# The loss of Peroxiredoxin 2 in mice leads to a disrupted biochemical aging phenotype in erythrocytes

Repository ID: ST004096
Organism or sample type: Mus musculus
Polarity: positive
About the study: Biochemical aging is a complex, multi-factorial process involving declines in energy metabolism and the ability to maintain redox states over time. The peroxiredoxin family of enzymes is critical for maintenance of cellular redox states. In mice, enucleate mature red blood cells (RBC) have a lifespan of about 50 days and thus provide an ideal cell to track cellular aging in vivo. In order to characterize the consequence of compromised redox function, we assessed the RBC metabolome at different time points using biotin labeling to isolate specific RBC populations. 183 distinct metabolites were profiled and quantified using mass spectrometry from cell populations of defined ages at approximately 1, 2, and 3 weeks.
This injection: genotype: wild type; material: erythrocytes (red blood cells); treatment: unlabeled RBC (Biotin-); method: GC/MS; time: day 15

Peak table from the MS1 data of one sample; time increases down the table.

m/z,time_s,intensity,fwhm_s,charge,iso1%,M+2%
95.5,825,6.3e4,1,-,-,-
281.4,825,1.6e5,2,-,-,-
146.5,825,1.0e5,5,-,-,-
299.4,825,6.2e4,3,-,-,-
193.0,826,9.7e4,3,-,-,-
355.1,826,9.2e4,6,-,-,-
117.1,827,6.1e4,1,-,-,-
149.1,827,6.3e4,1,-,-,-
267.1,827,8.4e4,4,-,-,-
97.0,827,7.4e4,2,-,-,-
280.5,828,1.2e5,2,-,-,-
325.1,828,1.1e5,1,1,24,-
194.0,828,6.2e4,1,-,-,-
66.0,828,6.3e4,1,-,-,-
95.8,829,8.4e4,2,-,-,-
342.1,829,6.9e4,1,-,-,-
221.5,829,8.8e4,2,-,-,-
340.8,829,1.0e5,2,-,-,-
193.1,829,9.3e4,5,-,-,-
282.3,830,9.3e4,4,-,-,-
72.6,830,2.2e5,2,-,-,-
117.2,831,6.6e4,2,-,-,-
145.2,831,7.5e4,2,-,-,-
74.0,831,1.0e5,3,-,-,-
77.1,831,8.0e4,1,-,-,-
69.1,831,6.6e4,3,-,-,-
206.0,832,2.0e5,2,-,-,-
415.2,832,7.4e4,2,-,-,-
342.1,832,9.5e4,3,-,-,-
71.1,832,6.2e4,1,-,-,-
429.2,832,9.8e4,1,-,-,-
205.1,832,8.2e4,2,-,-,-
55.1,832,7.0e4,6,-,-,-
132.6,833,6.5e4,2,-,-,-
190.6,833,9.6e4,2,-,-,-
177.1,833,7.2e4,3,-,-,-
265.2,833,6.9e4,1,-,-,-
194.2,833,6.2e4,1,-,-,-
192.4,834,7.6e4,2,-,-,-
134.7,834,7.1e4,2,-,-,-
